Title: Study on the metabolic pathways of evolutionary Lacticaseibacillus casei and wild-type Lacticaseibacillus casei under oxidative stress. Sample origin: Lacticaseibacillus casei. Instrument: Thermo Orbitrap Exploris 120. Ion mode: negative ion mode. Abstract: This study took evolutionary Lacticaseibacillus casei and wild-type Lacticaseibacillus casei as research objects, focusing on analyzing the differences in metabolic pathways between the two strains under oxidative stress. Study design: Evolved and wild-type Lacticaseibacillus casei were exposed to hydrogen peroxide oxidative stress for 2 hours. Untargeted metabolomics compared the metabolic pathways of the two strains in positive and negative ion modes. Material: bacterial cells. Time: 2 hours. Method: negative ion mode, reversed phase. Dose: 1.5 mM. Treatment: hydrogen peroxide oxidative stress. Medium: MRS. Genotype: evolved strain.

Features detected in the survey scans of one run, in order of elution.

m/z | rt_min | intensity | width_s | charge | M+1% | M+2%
243.791 | 7.47 | 6.8e5 | 10 | - | - | -
236.817 | 7.47 | 2.9e6 | 3 | - | - | -
399.702 | 7.47 | 2.2e6 | 2 | 1 | 41 | 22
235.820 | 7.47 | 2.0e6 | 3 | - | - | -
416.705 | 7.47 | 1.4e6 | 2 | - | - | -
441.644 | 7.47 | 7.6e5 | 3 | 1 | 43 | 65
232.826 | 7.47 | 7.5e5 | 3 | - | - | -
244.849 | 7.47 | 7.1e5 | 4 | - | - | -
237.817 | 7.47 | 6.8e5 | 3 | - | - | -
338.761 | 7.47 | 6.2e5 | 4 | - | - | -
198.865 | 7.47 | 5.2e5 | 4 | - | - | -
238.836 | 7.47 | 5.0e5 | 3 | - | - | -
299.777 | 7.48 | 1.6e6 | 4 | 1 | 34 | 14
256.847 | 7.48 | 1.6e6 | 6 | - | - | -
201.859 | 7.48 | 1.1e6 | 8 | - | - | -
314.785 | 7.48 | 9.4e5 | 3 | - | - | -
417.705 | 7.48 | 6.7e5 | 2 | - | - | -
418.704 | 7.48 | 5.9e5 | 4 | 1 | 38 | 34
397.707 | 7.48 | 4.3e5 | 2 | 1 | 36 | -
87.009 | 7.48 | 1.7e6 | 5 | - | - | -
261.851 | 7.48 | 1.0e6 | 12 | 1 | 15 | -
212.911 | 7.48 | 4.7e5 | 7 | - | - | -
135.971 | 7.48 | 4.4e5 | 5 | - | - | -
342.719 | 7.48 | 4.3e5 | 4 | - | - | -
162.983 | 7.49 | 9.0e5 | 8 | - | - | -
101.024 | 7.51 | 1.6e6 | 3 | - | - | -
117.019 | 7.52 | 7.9e5 | 3 | 1 | 7 | -
75.009 | 7.52 | 2.3e6 | 2 | - | - | -
101.024 | 7.54 | 1.6e6 | 1 | - | - | -
129.056 | 7.55 | 4.4e5 | 11 | - | - | -
96.960 | 7.56 | 4.9e5 | 9 | - | - | -
257.819 | 7.56 | 4.6e5 | 12 | - | - | -
87.009 | 7.56 | 1.8e6 | 4 | - | - | -
163.898 | 7.56 | 7.0e5 | 18 | - | - | -
119.908 | 7.56 | 6.4e5 | 18 | - | - | -
131.035 | 7.57 | 5.0e5 | 14 | - | - | -
117.019 | 7.58 | 7.8e5 | 3 | - | - | -
113.024 | 7.58 | 7.7e5 | 15 | - | - | -
129.936 | 7.59 | 5.6e5 | 20 | - | - | -
255.822 | 7.59 | 4.4e5 | 12 | - | - | -
75.009 | 7.60 | 2.3e6 | 5 | - | - | -
96.960 | 7.60 | 5.6e5 | 2 | - | - | -
101.024 | 7.60 | 1.7e6 | 5 | - | - | -
105.019 | 7.60 | 4.2e5 | 17 | - | - | -
129.056 | 7.61 | 4.8e5 | 2 | - | - | -
173.926 | 7.62 | 6.1e5 | 23 | - | - | -
75.009 | 7.63 | 2.5e6 | 3 | - | - | -
145.931 | 7.63 | 1.0e6 | 8 | - | - | -
117.019 | 7.63 | 8.4e5 | 1 | - | - | -
96.960 | 7.63 | 5.9e5 | 1 | - | - | -
129.056 | 7.63 | 5.1e5 | 2 | - | - | -
118.927 | 7.65 | 4.7e5 | 2 | - | - | -
131.035 | 7.65 | 4.6e5 | 4 | - | - | -
91.004 | 7.65 | 1.1e6 | 25 | - | - | -
117.019 | 7.68 | 8.1e5 | 1 | - | - | -
75.009 | 7.69 | 2.5e6 | 4 | - | - | -
87.009 | 7.70 | 2.2e6 | 9 | - | - | -
127.870 | 7.71 | 6.5e5 | 9 | - | - | -
117.019 | 7.72 | 8.0e5 | 3 | - | - | -
131.035 | 7.73 | 4.3e5 | 4 | - | - | -
117.019 | 7.74 | 7.7e5 | 1 | - | - | -
129.056 | 7.74 | 5.9e5 | 5 | - | - | -
114.934 | 7.74 | 5.6e5 | 5 | - | - | -
117.929 | 7.76 | 1.2e6 | 8 | - | - | -
96.960 | 7.77 | 1.2e6 | 9 | - | - | -
117.019 | 7.77 | 8.3e5 | 3 | - | - | -
131.035 | 7.77 | 4.8e5 | 3 | - | - | -
75.009 | 7.78 | 2.7e6 | 7 | - | - | -
129.056 | 7.78 | 6.1e5 | 3 | - | - | -
112.986 | 7.79 | 1.0e6 | 3 | - | - | -
129.056 | 7.80 | 5.2e5 | 1 | - | - | -
131.035 | 7.81 | 5.0e5 | 1 | - | - | -
114.934 | 7.81 | 4.5e5 | 6 | - | - | -
96.960 | 7.82 | 1.6e6 | 3 | - | - | -
129.056 | 7.82 | 6.0e5 | 1 | - | - | -
112.986 | 7.83 | 9.4e5 | 3 | - | - | -
129.019 | 7.83 | 6.5e5 | 3 | - | - | -
131.035 | 7.83 | 4.4e5 | 1 | - | - | -
75.009 | 7.84 | 2.6e6 | 1 | - | - | -
122.025 | 7.84 | 4.1e5 | 3 | 1 | 11 | -
117.019 | 7.86 | 7.7e5 | 5 | - | - | -
131.035 | 7.86 | 5.1e5 | 7 | - | - | -
100.934 | 7.87 | 7.7e5 | 5 | - | - | -
75.009 | 7.87 | 2.8e6 | 4 | - | - | -
96.960 | 7.87 | 2.1e6 | 4 | - | - | -
112.986 | 7.88 | 8.5e5 | 3 | - | - | -
129.056 | 7.88 | 6.3e5 | 4 | - | - | -
88.004 | 7.90 | 5.5e5 | 8 | - | - | -
87.009 | 7.91 | 2.8e6 | 12 | - | - | -
96.960 | 7.91 | 2.2e6 | 2 | - | - | -
127.870 | 7.92 | 9.9e5 | 13 | - | - | -
122.025 | 7.92 | 4.2e5 | 5 | - | - | -
87.009 | 7.94 | 2.8e6 | 3 | - | - | -
129.019 | 7.95 | 6.4e5 | 8 | - | - | -
88.004 | 7.95 | 5.7e5 | 3 | - | - | -
117.019 | 7.95 | 8.9e5 | 3 | - | - | -
117.929 | 7.95 | 6.6e5 | 1 | - | - | -
129.056 | 7.96 | 6.5e5 | 4 | - | - | -
102.949 | 7.97 | 4.4e5 | 8 | - | - | -
122.025 | 7.97 | 4.4e5 | 2 | - | - | -
